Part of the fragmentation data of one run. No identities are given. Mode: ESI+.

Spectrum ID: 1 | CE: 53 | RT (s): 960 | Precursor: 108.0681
92.001;100%
96.990;68%
104.951;68%
$$$$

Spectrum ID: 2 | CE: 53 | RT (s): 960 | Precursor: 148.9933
51.111;59%
54.019;67%
58.513;69%
67.544;75%
76.545;73%
83.677;83%
92.003;100%
93.584;74%
117.738;92%
$$$$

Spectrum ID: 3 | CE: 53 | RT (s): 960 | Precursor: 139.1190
58.046;54%
92.004;100%
92.110;80%
133.026;63%
$$$$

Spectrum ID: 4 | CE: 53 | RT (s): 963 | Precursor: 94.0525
52.019;100%
56.415;64%
58.368;55%
59.489;55%
68.441;61%
84.384;64%
$$$$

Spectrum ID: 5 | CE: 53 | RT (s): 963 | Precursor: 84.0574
51.053;60%
56.050;56%
84.056;100%
$$$$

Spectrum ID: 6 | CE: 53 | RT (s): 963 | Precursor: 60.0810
60.045;12%
60.056;2%
60.081;100%
$$$$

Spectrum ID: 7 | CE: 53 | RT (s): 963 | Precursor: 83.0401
50.874;100%
55.502;89%
56.182;91%
56.257;93%
57.165;94%
57.947;98%
80.010;100%
$$$$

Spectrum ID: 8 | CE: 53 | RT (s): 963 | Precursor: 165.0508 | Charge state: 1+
77.091;54%
77.938;29%
82.945;28%
89.068;50%
103.075;24%
118.079;100%
$$$$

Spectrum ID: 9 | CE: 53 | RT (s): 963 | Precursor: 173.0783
56.494;26%
63.236;24%
63.969;23%
65.141;25%
74.474;23%
92.001;36%
100.642;24%
173.079;100%
$$$$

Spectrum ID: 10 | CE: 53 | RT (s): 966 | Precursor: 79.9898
52.293;91%
58.309;94%
59.618;87%
65.450;100%
72.858;96%
75.478;81%
$$$$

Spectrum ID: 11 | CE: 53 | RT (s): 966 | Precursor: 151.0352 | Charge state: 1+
58.080;94%
61.538;89%
87.004;100%
$$$$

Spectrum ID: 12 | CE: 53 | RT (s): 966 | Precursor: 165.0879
60.057;12%
77.091;6%
87.052;8%
88.060;16%
89.068;30%
100.056;19%
102.071;7%
118.079;100%
165.088;17%
$$$$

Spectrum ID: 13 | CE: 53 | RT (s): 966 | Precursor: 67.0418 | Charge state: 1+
60.596;100%
$$$$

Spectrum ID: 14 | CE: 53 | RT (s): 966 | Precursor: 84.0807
81.718;23%
84.081;100%
$$$$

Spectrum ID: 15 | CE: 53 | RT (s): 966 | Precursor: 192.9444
78.955;36%
106.004;44%
106.071;44%
129.021;100%
152.036;62%
$$$$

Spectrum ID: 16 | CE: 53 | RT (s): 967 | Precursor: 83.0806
53.063;76%
57.087;88%
57.935;84%
79.041;100%
$$$$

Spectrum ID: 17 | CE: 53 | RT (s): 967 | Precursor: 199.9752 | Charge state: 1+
64.792;62%
83.261;53%
90.485;68%
92.003;100%
136.680;60%
165.462;70%
185.022;69%
$$$$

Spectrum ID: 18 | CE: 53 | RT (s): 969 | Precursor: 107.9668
67.950;89%
74.081;87%
92.002;100%
$$$$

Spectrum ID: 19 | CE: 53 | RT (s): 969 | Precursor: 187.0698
62.929;19%
76.959;19%
92.000;20%
92.005;26%
92.870;16%
141.912;19%
187.070;100%
$$$$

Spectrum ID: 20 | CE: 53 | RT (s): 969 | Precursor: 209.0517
56.038;17%
101.902;22%
121.994;72%
140.004;29%
145.010;55%
163.020;39%
186.037;22%
209.052;100%
$$$$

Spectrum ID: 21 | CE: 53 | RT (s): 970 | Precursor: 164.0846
59.053;9%
60.057;8%
72.057;7%
78.928;5%
86.049;11%
88.060;5%
88.065;31%
88.070;5%
89.068;11%
99.053;14%
101.068;8%
117.076;100%
117.083;26%
118.079;15%
123.055;7%
164.086;20%
$$$$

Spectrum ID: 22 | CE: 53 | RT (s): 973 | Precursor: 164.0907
59.053;10%
60.057;10%
86.049;6%
87.057;12%
88.060;6%
88.065;32%
88.071;9%
89.068;11%
92.002;5%
99.052;15%
99.059;6%
100.056;6%
101.068;8%
117.076;100%
117.083;36%
118.079;19%
$$$$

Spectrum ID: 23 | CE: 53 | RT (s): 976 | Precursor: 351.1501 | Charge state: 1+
71.058;9%
82.069;7%
87.052;13%
89.068;12%
96.049;7%
100.055;8%
118.079;18%
165.069;15%
181.870;7%
187.070;100%
234.122;9%
338.365;8%
$$$$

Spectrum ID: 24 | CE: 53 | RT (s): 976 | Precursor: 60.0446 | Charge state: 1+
60.045;7%
60.056;1%
60.081;100%
$$$$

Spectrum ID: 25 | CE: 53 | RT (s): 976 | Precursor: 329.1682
60.057;11%
88.060;13%
89.063;5%
89.068;29%
92.001;18%
92.006;7%
100.056;14%
118.079;100%
165.088;52%
$$$$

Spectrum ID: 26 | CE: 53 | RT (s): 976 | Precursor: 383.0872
55.945;11%
60.049;11%
72.937;24%
87.052;27%
99.892;13%
101.949;25%
131.986;14%
145.979;41%
158.982;18%
160.998;36%
383.089;100%
$$$$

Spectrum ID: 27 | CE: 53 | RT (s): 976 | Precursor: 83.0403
52.024;100%
$$$$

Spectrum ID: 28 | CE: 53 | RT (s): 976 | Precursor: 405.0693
92.001;35%
92.006;16%
230.000;15%
243.005;15%
405.069;100%
$$$$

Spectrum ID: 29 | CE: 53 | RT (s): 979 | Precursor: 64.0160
57.885;43%
64.018;100%
$$$$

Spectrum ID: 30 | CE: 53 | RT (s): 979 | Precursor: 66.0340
59.259;3%
66.034;100%
$$$$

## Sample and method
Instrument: Thermo Q Exactive Orbitrap
Run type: blank
Project: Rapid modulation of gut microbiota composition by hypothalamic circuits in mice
